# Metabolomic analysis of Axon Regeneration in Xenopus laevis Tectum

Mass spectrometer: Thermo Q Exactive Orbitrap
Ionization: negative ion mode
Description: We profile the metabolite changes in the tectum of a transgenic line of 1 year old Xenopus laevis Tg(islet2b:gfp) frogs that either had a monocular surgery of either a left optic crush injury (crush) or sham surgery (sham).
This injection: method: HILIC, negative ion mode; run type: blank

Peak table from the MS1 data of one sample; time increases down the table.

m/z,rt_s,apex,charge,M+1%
81.977,305,8.2e2,-,-
180.972,308,1.7e4,-,-
190.928,308,1.6e4,-,-
158.978,308,1.0e3,-,-
212.839,308,7.6e2,-,-
195.805,308,6.8e2,-,-
310.931,308,6.7e2,-,-
222.080,308,5.2e2,-,-
105.018,316,9.2e3,-,-
96.921,316,1.9e3,-,-
233.918,316,9.5e2,-,-
789.523,316,7.9e2,-,-
308.843,316,7.9e2,-,-
173.867,316,7.6e2,-,-
90.979,316,7.4e2,-,-
279.867,316,7.4e2,-,-
246.892,316,6.3e2,-,-
231.881,316,4.6e2,-,-
312.973,316,3.5e2,-,-
180.899,321,1.3e4,-,-
132.867,321,1.2e4,-,-
162.912,321,2.3e3,-,-
218.874,321,2.0e3,-,-
208.845,321,1.5e3,-,-
210.842,321,1.4e3,-,-
119.946,321,1.4e3,-,-
203.947,321,8.9e2,-,-
150.941,321,8.8e2,-,-
87.725,321,7.1e2,-,-
266.804,321,6.4e2,-,-
87.728,321,5.2e2,-,-
130.957,321,4.9e2,-,-
164.838,321,4.8e2,-,-
366.801,321,4.7e2,-,-
92.927,323,1.9e4,-,-
190.928,323,1.4e4,-,-
94.924,323,1.2e4,-,-
182.896,323,4.3e3,-,-
160.915,323,3.2e3,-,-
152.883,323,3.0e3,-,-
137.008,323,2.2e3,-,-
119.034,323,1.5e3,-,-
306.846,323,1.4e3,-,-
162.842,323,1.3e3,-,-
154.880,323,1.3e3,-,-
789.536,323,7.5e2,-,-
173.084,323,6.1e2,-,-
200.119,323,6.0e2,-,-
374.833,323,5.9e2,-,-
262.903,324,5.3e2,-,-
138.906,327,6.1e2,-,-
993.393,327,5.0e2,-,-
278.830,330,8.3e2,-,-
190.928,332,8.4e3,-,-
172.867,332,6.9e3,-,-
134.865,332,4.3e3,-,-
228.903,332,3.5e3,-,-
172.941,332,3.4e3,-,-
127.000,332,3.2e3,-,-
220.871,332,1.9e3,-,-
129.975,332,1.4e3,-,-
114.989,332,1.3e3,-,-
286.862,332,1.2e3,-,-
87.725,332,7.4e2,-,-
290.856,332,5.3e2,-,-
789.494,337,1.0e3,-,-
228.994,337,3.8e2,-,-
82.971,340,1.6e4,-,-
254.906,340,7.0e2,-,-
789.521,343,6.5e2,-,-
87.726,344,7.4e2,-,-
170.943,346,1.4e4,-,-
316.948,346,1.2e4,1,8
238.932,346,1.2e4,-,-
164.835,346,7.2e3,-,-
306.919,346,7.1e3,-,-
384.936,346,5.5e3,-,-
240.929,346,4.2e3,-,-
374.907,346,4.2e3,-,-
230.900,346,3.3e3,-,-
262.976,346,2.5e3,-,-
308.916,346,2.4e3,-,-
442.894,346,1.8e3,-,-
298.887,346,1.7e3,-,-
288.859,346,1.6e3,-,-
316.875,346,1.6e3,-,-
220.871,346,1.4e3,-,-
510.882,346,1.3e3,-,-
520.911,346,1.3e3,-,-
366.875,346,1.3e3,-,-
388.923,346,8.9e2,-,-
500.853,346,8.5e2,-,-
87.720,346,6.8e2,-,-
534.926,346,5.0e2,-,-
91.876,347,6.0e2,-,-
364.878,349,2.2e3,-,-
452.923,349,2.1e3,-,-
432.865,349,1.2e3,-,-
398.951,349,1.2e3,-,-
376.904,349,1.2e3,-,-
128.877,349,7.8e2,-,-
322.893,349,7.4e2,-,-
162.838,352,1.9e4,-,-
132.867,352,4.1e3,-,-
296.890,352,3.7e3,-,-
137.008,352,2.4e3,-,-
310.931,352,1.0e3,-,-
356.846,352,6.7e2,-,-
568.841,352,6.0e2,-,-
80.974,353,1.3e4,-,-
87.728,355,5.5e2,-,-
80.974,360,1.8e4,-,-
102.956,360,1.6e4,-,-
134.864,363,2.5e3,-,-
112.982,363,1.1e3,-,-
789.500,363,8.6e2,-,-
434.862,363,8.2e2,-,-
272.932,363,7.0e2,-,-
118.930,363,5.1e2,-,-
82.971,364,8.1e3,-,-
104.953,364,4.0e3,-,-
244.985,364,5.6e2,-,-
102.956,366,9.8e3,-,-
170.870,366,5.7e3,-,-
132.867,366,5.5e3,-,-
172.867,366,3.4e3,-,-
220.871,366,6.9e2,-,-
207.836,369,4.4e2,-,-
87.723,371,9.8e2,-,-
789.506,371,7.4e2,-,-
87.721,374,8.7e2,-,-
164.835,375,1.3e4,-,-
190.928,375,1.1e4,-,-
132.867,375,1.1e4,-,-
238.932,375,1.1e4,-,-
127.000,375,5.1e3,-,-
228.903,375,4.7e3,-,-
172.941,375,4.4e3,-,-
240.929,375,4.1e3,-,-
374.907,375,3.3e3,-,-
264.935,375,2.7e3,-,-
330.964,375,2.4e3,-,-
452.923,375,2.3e3,-,-
137.008,375,2.3e3,-,-
184.886,375,1.8e3,-,-
249.964,375,1.4e3,-,-
192.928,375,1.3e3,-,-
400.910,375,1.1e3,-,-
315.878,375,9.1e2,-,-
231.932,375,7.8e2,-,-
130.957,375,7.5e2,-,-
789.488,375,7.3e2,-,-
188.933,375,7.0e2,-,-
91.876,375,5.5e2,-,-
96.959,375,4.6e2,-,-
170.943,377,1.3e4,-,-
170.870,377,9.9e3,-,-
172.867,377,6.5e3,-,-
306.919,377,5.4e3,-,-
258.916,377,5.4e3,-,-
82.953,377,4.1e3,-,-
189.931,377,3.4e3,-,-
248.887,377,3.1e3,-,-
94.924,377,2.5e3,-,-
158.846,377,2.4e3,-,-
262.976,377,2.3e3,-,-
204.944,377,2.2e3,-,-
102.955,377,6.5e2,-,-
434.863,377,5.9e2,-,-
262.903,377,4.0e2,-,-
132.867,378,8.1e3,-,-
134.864,378,7.3e3,-,-
376.904,378,1.0e3,-,-
186.103,378,7.6e2,-,-
374.833,378,6.9e2,-,-
186.883,378,5.4e2,-,-
87.718,378,5.1e2,-,-
138.859,378,4.7e2,-,-
87.723,380,6.8e2,-,-
330.891,380,4.1e2,-,-
82.971,382,1.3e4,-,-
105.018,382,1.1e4,-,-
104.953,382,6.4e3,-,-
134.864,382,4.7e3,-,-
92.927,382,4.7e3,-,-
113.988,382,3.7e3,-,-
84.950,382,1.7e3,-,-
107.993,382,1.3e3,-,-
91.011,382,6.5e2,-,-
181.899,382,5.1e2,-,-
789.474,385,8.5e2,-,-
87.729,388,5.2e2,-,-
180.899,391,6.4e3,-,-
134.864,391,5.5e3,-,-
173.091,391,3.1e3,-,-
181.976,391,1.4e3,-,-
140.912,391,8.7e2,-,-
190.928,392,1.5e4,-,-
134.864,392,7.3e3,-,-
189.931,392,5.3e3,-,-
136.862,392,3.8e3,-,-
160.915,392,3.8e3,-,-
166.832,392,2.3e3,-,-
316.875,392,2.1e3,-,-
162.912,392,2.1e3,-,-
364.878,392,1.7e3,-,-
114.989,392,1.6e3,-,-
394.891,392,1.6e3,-,-
247.890,392,1.6e3,-,-
384.862,392,1.6e3,-,-
186.883,392,1.5e3,-,-
136.909,392,1.5e3,-,-
209.068,392,1.5e3,-,-
218.874,392,1.5e3,-,-
308.916,392,1.4e3,-,-
340.919,392,1.3e3,-,-
174.864,392,1.3e3,-,-
218.963,392,1.2e3,-,-
306.846,392,1.2e3,-,-
272.932,392,1.2e3,-,-
210.931,392,1.1e3,-,-
278.830,392,9.5e2,-,-
203.947,392,9.4e2,-,-
182.022,392,8.8e2,-,-
207.836,392,8.7e2,-,-
366.875,392,8.3e2,-,-
789.528,392,8.2e2,-,-
231.932,392,8.2e2,-,-
244.096,392,7.7e2,-,-
164.926,392,7.3e2,-,-
354.849,392,6.9e2,-,-
197.963,392,6.6e2,-,-
170.872,392,6.6e2,-,-
310.931,392,5.7e2,-,-
87.727,392,5.5e2,-,-
305.849,392,5.4e2,-,-
271.935,392,4.4e2,-,-
82.971,395,1.5e4,-,-
105.018,395,9.3e3,-,-
104.953,395,9.0e3,-,-
82.953,395,7.5e3,-,-
92.927,395,7.2e3,-,-
94.924,395,4.4e3,-,-
325.907,395,1.5e3,-,-
140.985,395,1.2e3,-,-
260.916,395,1.0e3,-,-
240.855,395,8.8e2,-,-
96.959,395,8.7e2,-,-
182.977,395,7.8e2,-,-
165.836,395,6.0e2,-,-
206.944,395,5.9e2,-,-
144.991,395,5.6e2,-,-
386.859,395,5.3e2,-,-
322.893,395,5.2e2,-,-
187.860,395,4.2e2,-,-
87.720,397,6.6e2,-,-
993.265,399,6.4e2,-,-
96.921,399,5.6e2,-,-
635.588,399,3.0e2,-,-
174.955,400,2.8e3,-,-
138.859,400,7.4e2,-,-
178.904,400,4.5e2,-,-
237.861,402,8.9e2,-,-
214.135,402,8.5e2,-,-
376.904,402,8.2e2,-,-
121.943,402,5.0e2,-,-
132.867,403,1.3e4,-,-
170.944,403,1.3e4,-,-
190.928,403,1.2e4,-,-
170.870,403,1.1e4,-,-
238.932,403,1.0e4,-,-
316.948,403,8.9e3,1,6
134.864,403,8.9e3,-,-
172.867,403,7.1e3,-,-
134.865,403,6.3e3,-,-
128.959,403,5.8e3,-,-
127.000,403,5.1e3,-,-
158.846,403,4.5e3,-,-
384.936,403,4.5e3,-,-
228.903,403,4.5e3,-,-
326.904,403,3.6e3,-,-
172.941,403,3.2e3,-,-
374.907,403,3.0e3,-,-
230.900,403,2.9e3,-,-
137.008,403,2.8e3,-,-
240.929,403,2.8e3,-,-
146.938,403,2.6e3,-,-
126.880,403,2.5e3,-,-
262.976,403,2.4e3,-,-
194.988,403,2.4e3,-,-
208.934,403,2.4e3,-,-
196.946,403,2.4e3,-,-
264.935,403,2.1e3,-,-
296.891,403,2.1e3,-,-
129.975,403,2.1e3,-,-
298.888,403,2.0e3,-,-
308.916,403,1.9e3,-,-
192.928,403,1.7e3,-,-
128.877,403,1.4e3,-,-
181.899,403,9.6e2,-,-
200.119,403,8.9e2,-,-
118.930,403,8.4e2,-,-
249.942,403,7.9e2,-,-
374.834,403,7.7e2,-,-
249.887,403,7.3e2,-,-
239.858,403,7.2e2,-,-
188.971,403,5.6e2,-,-
328.904,403,5.5e2,-,-
135.970,403,5.2e2,-,-
257.919,405,2.0e3,-,-
169.873,405,1.4e3,-,-
235.926,405,8.7e2,-,-
422.837,405,6.6e2,-,-
468.897,405,5.8e2,-,-
148.006,405,5.4e2,-,-
408.907,405,4.5e2,-,-
159.844,405,4.4e2,-,-
262.903,405,4.2e2,-,-
102.956,406,1.3e4,-,-
252.947,409,5.2e2,-,-
87.726,411,3.8e2,-,-
105.018,414,6.2e3,-,-
520.911,414,7.2e2,-,-
232.915,414,4.4e2,-,-
102.956,415,1.9e4,-,-
82.971,415,1.0e4,-,-
104.953,415,6.4e3,-,-
82.953,415,5.9e3,-,-
92.927,415,5.4e3,-,-
94.924,415,2.9e3,-,-
84.950,415,2.5e3,-,-
107.993,415,1.1e3,-,-
164.947,415,6.4e2,-,-
87.723,417,8.7e2,-,-
388.923,419,5.1e2,-,-
789.486,420,8.9e2,-,-
96.921,420,5.1e2,-,-
81.977,420,3.5e2,-,-
186.103,422,9.3e2,-,-
219.097,422,8.2e2,-,-
393.894,422,3.9e2,-,-
82.971,425,1.2e4,-,-
136.861,425,1.7e3,-,-
119.946,425,1.6e3,-,-
197.963,425,7.2e2,-,-
87.722,425,7.2e2,-,-
96.959,425,6.2e2,-,-
378.919,425,5.7e2,-,-
452.850,425,4.9e2,-,-
186.918,425,3.9e2,-,-
164.909,425,3.8e2,-,-
173.084,425,3.7e2,-,-
158.990,426,2.1e3,-,-
190.928,428,2.0e4,-,-
134.864,428,1.1e4,-,-
258.916,428,9.2e3,-,-
158.846,428,7.3e3,-,-
204.944,428,3.5e3,-,-
182.896,428,2.9e3,-,-
209.068,428,2.5e3,-,-
192.928,428,2.2e3,-,-
384.862,428,2.1e3,-,-
169.873,428,1.7e3,-,-
128.877,428,1.7e3,-,-
150.941,428,1.7e3,-,-
171.870,428,1.4e3,-,-
238.858,428,1.4e3,-,-
203.947,428,1.3e3,-,-
286.862,428,1.3e3,-,-
168.875,428,1.2e3,-,-
145.941,428,1.1e3,-,-
188.933,428,1.0e3,-,-
340.919,428,9.9e2,-,-
119.034,428,9.7e2,-,-
789.500,428,9.6e2,-,-
200.119,428,8.3e2,-,-
374.834,428,8.3e2,-,-
228.994,428,8.2e2,-,-
434.863,428,7.8e2,-,-
308.843,428,7.5e2,-,-
254.906,428,7.5e2,-,-
194.924,428,7.4e2,-,-
187.860,428,7.0e2,-,-
135.970,428,6.3e2,-,-
249.887,428,5.9e2,-,-
262.903,428,5.9e2,-,-
211.065,428,5.7e2,-,-
318.872,428,5.3e2,-,-
75.007,428,4.8e2,-,-
117.018,428,4.3e2,-,-
231.932,431,9.8e2,-,-
315.878,431,8.0e2,-,-
162.982,431,6.5e2,-,-
237.861,431,5.4e2,-,-
87.725,431,5.2e2,-,-
250.112,431,3.8e2,-,-
104.953,433,7.2e3,-,-
91.025,433,5.2e2,-,-
91.876,434,6.4e2,-,-
87.724,434,6.1e2,-,-
